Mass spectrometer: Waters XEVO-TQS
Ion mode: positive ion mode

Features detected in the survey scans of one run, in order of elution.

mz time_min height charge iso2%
647.808 5.01 3.2e6 - -
116.629 5.01 3.1e6 - -
75.346 5.01 2.7e6 - -
138.455 5.01 2.6e6 - -
202.652 5.01 2.5e6 - -
128.150 5.01 2.4e6 - -
189.467 5.03 3.8e6 - -
190.171 5.03 3.5e6 - -
190.235 5.03 3.0e6 - -
206.877 5.03 2.3e6 - -
120.534 5.05 3.4e6 - -
128.214 5.05 2.6e6 - -
228.702 5.05 2.2e6 - -
194.844 5.05 2.1e6 - -
175.898 5.06 3.7e6 - -
189.723 5.06 3.6e6 - -
128.022 5.06 3.3e6 - -
216.669 5.06 3.1e6 - -
189.531 5.06 2.6e6 - -
122.198 5.06 2.4e6 - -
132.567 5.06 2.2e6 - -
124.950 5.06 2.0e6 - -
474.930 5.08 3.4e6 - -
216.541 5.08 3.0e6 - -
475.570 5.08 2.9e6 - -
129.558 5.08 2.1e6 - -
143.255 5.08 2.0e6 - -
475.378 5.10 3.9e6 - -
454.384 5.10 3.8e6 - -
474.674 5.10 3.7e6 - -
475.250 5.10 3.4e6 - -
475.314 5.10 3.2e6 - -
475.442 5.10 2.8e6 - -
119.510 5.10 2.4e6 - -
124.758 5.10 2.0e6 - -
279.266 5.11 3.7e6 - -
191.771 5.11 3.5e6 - -
474.738 5.11 3.5e6 - -
134.551 5.11 2.5e6 - -
138.071 5.11 2.4e6 - -
122.006 5.11 2.4e6 - -
176.154 5.11 2.3e6 - -
476.082 5.11 1.9e6 - -
475.058 5.13 3.6e6 - -
175.962 5.13 3.2e6 - -
175.514 5.13 2.4e6 - -
88.915 5.13 2.3e6 - -
206.941 5.13 2.1e6 - -
178.010 5.13 1.9e6 - -
474.610 5.15 2.7e6 - -
256.801 5.15 2.3e6 - -
202.908 5.15 2.2e6 - -
134.807 5.15 2.2e6 - -
239.903 5.15 2.1e6 - -
217.117 5.16 3.5e6 - -
137.879 5.16 3.0e6 - -
206.749 5.16 2.6e6 - -
130.262 5.16 2.5e6 - -
137.687 5.16 2.1e6 - -
124.950 5.16 1.8e6 - -
180.442 5.18 3.3e6 - -
132.951 5.18 3.1e6 - -
219.294 5.18 2.8e6 - -
138.135 5.18 2.8e6 - -
117.077 5.18 2.6e6 - -
216.477 5.18 2.4e6 - -
149.464 5.18 2.4e6 - -
194.908 5.18 2.0e6 - -
217.053 5.20 3.6e6 - -
192.155 5.20 3.6e6 - -
138.455 5.20 2.5e6 - -
171.034 5.20 2.3e6 - -
124.822 5.20 2.2e6 - -
133.079 5.21 3.0e6 - -
192.219 5.21 3.0e6 - -
148.312 5.21 2.6e6 - -
139.799 5.21 2.5e6 - -
256.993 5.21 2.4e6 - -
161.945 5.21 2.1e6 - -
190.299 5.23 3.0e6 - -
132.695 5.23 2.7e6 - -
130.070 5.23 2.4e6 - -
132.503 5.23 2.2e6 - -
189.403 5.23 2.1e6 - -
692.099 5.25 3.8e6 - -
120.534 5.25 2.8e6 - -
120.214 5.25 2.8e6 - -
161.881 5.25 2.0e6 - -
74.386 5.26 3.6e6 - -
691.971 5.26 3.3e6 - -
190.171 5.26 3.3e6 - -
138.391 5.26 2.9e6 - -
256.417 5.26 2.8e6 - -
127.894 5.26 2.7e6 - -
122.134 5.26 2.4e6 - -
124.758 5.26 2.4e6 - -
578.682 5.28 3.7e6 - -
577.530 5.28 3.6e6 - -
653.120 5.28 3.3e6 - -
653.184 5.28 3.0e6 - -
142.743 5.28 2.5e6 - -
129.878 5.28 2.4e6 - -
191.387 5.28 2.3e6 - -
134.743 5.28 2.2e6 - -
202.844 5.30 3.5e6 - -
652.864 5.30 3.2e6 - -
99.220 5.30 2.9e6 - -
191.579 5.30 2.4e6 - -
129.942 5.30 2.2e6 - -
202.908 5.30 2.2e6 - -
257.121 5.30 1.8e6 - -
131.863 5.31 2.9e6 - -
133.015 5.31 2.8e6 - -
256.801 5.33 2.2e6 - -
179.034 5.33 2.2e6 - -
134.935 5.33 1.8e6 - -
150.232 5.35 3.4e6 - -
194.908 5.35 3.1e6 - -
194.972 5.35 3.0e6 - -
288.803 5.35 2.6e6 - -
133.143 5.35 2.6e6 - -
161.497 5.35 2.2e6 - -
120.470 5.35 2.1e6 - -
288.867 5.35 1.9e6 - -
132.503 5.36 3.6e6 - -
132.631 5.36 3.1e6 - -
175.770 5.36 2.9e6 - -
142.999 5.36 2.6e6 - -
164.185 5.38 3.5e6 - -
176.154 5.38 3.2e6 - -
207.069 5.38 2.9e6 - -
172.570 5.38 2.5e6 - -
139.863 5.38 2.4e6 - -
177.818 5.38 2.4e6 - -
219.294 5.38 2.4e6 - -
238.943 5.38 2.3e6 - -
177.306 5.38 2.2e6 - -
121.814 5.40 3.3e6 - -
175.834 5.40 2.8e6 - -
226.590 5.40 2.3e6 - -
170.906 5.40 2.1e6 - -
256.993 5.40 1.9e6 - -
166.617 5.40 1.6e6 - -
128.150 5.41 2.4e6 - -
116.757 5.41 2.4e6 - -
161.433 5.41 2.3e6 - -
139.159 5.41 2.2e6 - -
128.214 5.41 2.2e6 - -
125.014 5.41 2.1e6 - -
177.370 5.41 2.0e6 - -
192.091 5.43 3.7e6 - -
174.234 5.43 3.5e6 - -
207.005 5.43 2.8e6 - -
137.879 5.43 2.5e6 - -
183.835 5.43 2.2e6 - -
124.630 5.43 2.2e6 - -
139.351 5.43 1.8e6 - -
202.716 5.43 1.7e6 - -
173.658 5.45 3.3e6 - -
137.687 5.45 3.2e6 - -
217.181 5.45 2.7e6 - -
206.941 5.45 2.7e6 - -
206.813 5.46 2.8e6 - -
189.659 5.48 3.5e6 - -
189.403 5.48 2.8e6 - -
256.737 5.48 2.5e6 - -
170.778 5.48 2.4e6 - -
111.189 5.48 2.2e6 - -
216.541 5.50 2.9e6 - -
161.369 5.50 2.3e6 - -
195.164 5.50 2.3e6 - -
256.929 5.50 2.2e6 - -
137.815 5.51 3.1e6 - -
191.515 5.51 3.0e6 - -
696.964 5.51 2.7e6 - -
163.481 5.51 2.3e6 - -
121.238 5.51 2.2e6 - -
129.622 5.51 1.8e6 - -
696.452 5.53 3.7e6 - -
622.846 5.53 3.7e6 - -
695.684 5.53 3.4e6 - -
180.378 5.53 3.2e6 - -
132.887 5.53 3.0e6 - -
189.467 5.53 2.8e6 - -
696.708 5.53 2.3e6 - -
190.235 5.53 2.2e6 - -
110.933 5.53 1.6e6 - -
143.191 5.55 3.7e6 - -
149.464 5.55 3.4e6 - -
139.223 5.55 3.2e6 - -
88.851 5.55 2.9e6 - -
143.127 5.55 2.8e6 - -
149.336 5.55 2.8e6 - -
159.321 5.55 2.7e6 - -
121.878 5.55 2.5e6 - -
130.198 5.55 2.5e6 - -
129.686 5.55 2.3e6 - -
132.567 5.55 2.1e6 - -
130.134 5.56 3.3e6 - -
142.935 5.56 3.1e6 - -
